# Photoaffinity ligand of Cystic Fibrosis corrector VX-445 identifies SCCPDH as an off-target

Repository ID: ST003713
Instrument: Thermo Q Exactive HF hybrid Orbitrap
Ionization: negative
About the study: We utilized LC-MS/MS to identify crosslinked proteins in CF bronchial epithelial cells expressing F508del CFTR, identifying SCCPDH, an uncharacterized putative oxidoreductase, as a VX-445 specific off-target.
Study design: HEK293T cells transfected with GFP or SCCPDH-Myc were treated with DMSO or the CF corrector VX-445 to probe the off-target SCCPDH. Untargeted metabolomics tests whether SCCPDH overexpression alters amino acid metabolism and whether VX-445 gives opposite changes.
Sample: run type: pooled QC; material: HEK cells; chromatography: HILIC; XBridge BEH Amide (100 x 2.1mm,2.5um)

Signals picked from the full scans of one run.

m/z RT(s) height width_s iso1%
238.010 439 5.0e4 10 -
119.047 439 4.2e4 6 -
256.985 439 3.2e4 7 -
240.021 439 8.3e4 6 -
217.976 439 7.4e4 9 -
260.095 439 6.9e4 8 -
245.095 439 5.6e4 4 -
400.132 439 5.0e4 6 -
185.006 439 4.9e4 7 -
106.041 439 4.5e4 1 -
332.032 439 3.9e4 4 -
241.010 439 3.7e4 13 -
159.077 439 3.4e4 5 -
317.007 439 3.2e4 13 -
308.998 439 3.2e4 17 -
146.987 439 2.9e4 15 -
170.991 440 2.2e5 13 -
187.941 440 1.4e5 7 -
302.021 440 1.3e5 6 9
92.996 440 9.7e4 11 -
304.079 440 6.6e4 4 18
176.998 440 3.7e4 13 -
412.087 440 3.5e4 7 -
220.988 440 2.9e4 13 -
149.045 440 2.7e4 9 -
99.926 440 1.7e5 12 -
259.979 440 5.9e4 6 -
114.933 440 5.7e4 14 -
217.013 440 2.8e4 12 -
173.093 440 1.5e5 3 -
216.028 440 2.8e4 7 -
288.026 440 2.7e4 6 -
202.997 440 8.8e4 13 -
327.005 440 3.7e4 9 -
209.004 440 3.1e4 14 -
285.001 440 2.7e4 14 -
275.065 440 2.6e4 7 -
155.975 441 5.9e4 7 -
128.996 441 2.9e4 9 -
118.926 441 2.9e4 15 -
